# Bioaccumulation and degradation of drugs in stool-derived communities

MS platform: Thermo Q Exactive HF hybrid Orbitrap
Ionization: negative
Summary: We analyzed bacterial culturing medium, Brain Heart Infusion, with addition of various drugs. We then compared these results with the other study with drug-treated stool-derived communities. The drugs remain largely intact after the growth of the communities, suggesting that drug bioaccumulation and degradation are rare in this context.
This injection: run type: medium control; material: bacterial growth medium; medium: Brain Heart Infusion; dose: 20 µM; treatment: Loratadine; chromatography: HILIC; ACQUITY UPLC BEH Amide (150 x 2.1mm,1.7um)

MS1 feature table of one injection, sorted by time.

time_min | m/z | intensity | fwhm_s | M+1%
0.71 | 269.078 | 3.3e5 | 4 | -
0.71 | 278.068 | 2.4e5 | 6 | -
0.71 | 405.199 | 2.1e5 | 5 | -
0.71 | 362.157 | 1.8e5 | 5 | -
0.71 | 172.007 | 1.8e5 | 8 | -
0.71 | 231.107 | 1.7e5 | 6 | -
0.71 | 590.248 | 1.7e5 | 6 | -
0.71 | 352.119 | 1.7e5 | 6 | -
0.71 | 256.065 | 1.5e5 | 6 | -
0.71 | 111.008 | 1.3e5 | 5 | -
0.72 | 187.042 | 1.3e6 | 2 | -
0.72 | 188.949 | 9.5e5 | 3 | -
0.72 | 375.189 | 7.0e5 | 6 | 16
0.72 | 175.061 | 5.4e5 | 8 | -
0.72 | 157.011 | 5.1e5 | 3 | -
0.72 | 186.045 | 3.8e5 | 2 | -
0.72 | 104.043 | 3.1e5 | 3 | -
0.72 | 320.074 | 2.7e5 | 4 | -
0.72 | 144.959 | 2.3e5 | 3 | -
0.72 | 171.946 | 2.2e5 | 3 | -
0.72 | 290.009 | 2.0e5 | 3 | -
0.72 | 243.060 | 1.9e5 | 3 | -
0.72 | 102.055 | 1.9e5 | 3 | -
0.72 | 299.088 | 1.6e5 | 3 | -
0.72 | 360.142 | 1.4e5 | 5 | -
0.72 | 174.001 | 1.4e5 | 2 | -
0.72 | 232.975 | 1.3e5 | 2 | -
0.72 | 417.199 | 1.3e5 | 5 | -
0.72 | 343.126 | 1.3e5 | 4 | -
0.73 | 90.027 | 9.8e5 | 3 | -
0.73 | 292.115 | 2.9e5 | 3 | -
0.73 | 91.028 | 2.2e5 | 3 | -
0.73 | 112.040 | 2.1e5 | 4 | -
0.73 | 179.001 | 2.0e5 | 5 | -
0.73 | 255.062 | 1.8e5 | 4 | -
0.73 | 306.094 | 1.4e5 | 4 | -
0.73 | 103.058 | 1.4e5 | 5 | -
0.73 | 209.066 | 5.6e5 | 2 | -
0.73 | 203.111 | 2.7e5 | 6 | -
0.73 | 190.017 | 2.4e5 | 6 | -
0.73 | 280.130 | 2.0e5 | 4 | -
0.73 | 227.140 | 1.9e5 | 10 | -
0.73 | 89.026 | 1.7e5 | 2 | -
0.73 | 157.008 | 1.3e5 | 3 | -
0.74 | 68.995 | 1.4e6 | 16 | -
0.74 | 116.071 | 1.1e6 | 40 | -
0.74 | 218.013 | 9.4e5 | 3 | -
0.74 | 527.252 | 5.4e5 | 4 | 33
0.74 | 216.056 | 5.4e5 | 3 | -
0.74 | 175.097 | 4.3e5 | 3 | -
0.74 | 89.040 | 3.9e5 | 3 | -
0.74 | 184.097 | 3.6e5 | 3 | -
0.74 | 268.060 | 2.8e5 | 4 | -
0.74 | 191.013 | 2.7e5 | 8 | -
0.74 | 170.045 | 2.0e5 | 5 | -
0.74 | 394.141 | 1.8e5 | 3 | -
0.74 | 313.032 | 1.8e5 | 6 | -
0.74 | 368.219 | 1.7e5 | 8 | -
0.74 | 385.189 | 1.6e5 | 4 | -
0.74 | 289.121 | 1.4e5 | 7 | -
0.74 | 254.013 | 1.4e5 | 3 | -
0.75 | 119.034 | 1.4e6 | 4 | -
0.75 | 125.035 | 4.7e5 | 4 | -
0.75 | 286.120 | 2.8e5 | 6 | -
0.75 | 249.098 | 2.2e5 | 3 | -
0.75 | 342.172 | 2.1e5 | 3 | -
0.75 | 291.200 | 2.0e5 | 6 | -
0.75 | 91.054 | 1.8e5 | 5 | -
0.75 | 231.068 | 1.8e5 | 2 | -
0.75 | 111.007 | 1.6e5 | 8 | -
0.75 | 188.997 | 1.6e5 | 6 | -
0.75 | 233.028 | 1.5e5 | 3 | -
0.75 | 233.084 | 1.3e5 | 2 | -
0.76 | 94.994 | 1.1e6 | 6 | -
0.76 | 250.072 | 7.3e5 | 4 | -
0.76 | 246.067 | 7.0e5 | 3 | -
0.76 | 71.013 | 4.7e5 | 4 | -
0.76 | 303.125 | 4.7e5 | 3 | -
0.76 | 243.099 | 4.1e5 | 7 | -
0.76 | 155.011 | 3.7e5 | 3 | -
0.76 | 208.061 | 3.4e5 | 7 | -
0.76 | 147.026 | 3.1e5 | 4 | -
0.76 | 332.125 | 2.9e5 | 6 | -
0.76 | 152.035 | 2.6e5 | 6 | -
0.76 | 160.841 | 2.1e5 | 5 | -
0.76 | 152.071 | 1.4e5 | 6 | -
0.76 | 183.066 | 1.3e5 | 2 | -
0.76 | 245.093 | 5.3e5 | 4 | -
0.76 | 290.034 | 3.6e5 | 5 | -
0.76 | 159.007 | 2.5e5 | 11 | -
0.76 | 184.079 | 2.2e5 | 5 | -
0.76 | 145.031 | 1.7e5 | 3 | -
0.76 | 386.198 | 1.7e5 | 3 | -
0.76 | 353.025 | 1.3e5 | 15 | -
0.77 | 250.109 | 8.1e5 | 4 | 15
0.77 | 216.930 | 3.9e5 | 2 | -
0.77 | 277.184 | 2.7e5 | 6 | -
0.77 | 260.093 | 1.3e5 | 5 | -
0.78 | 253.002 | 1.2e6 | 3 | -
0.78 | 87.044 | 8.2e5 | 3 | -
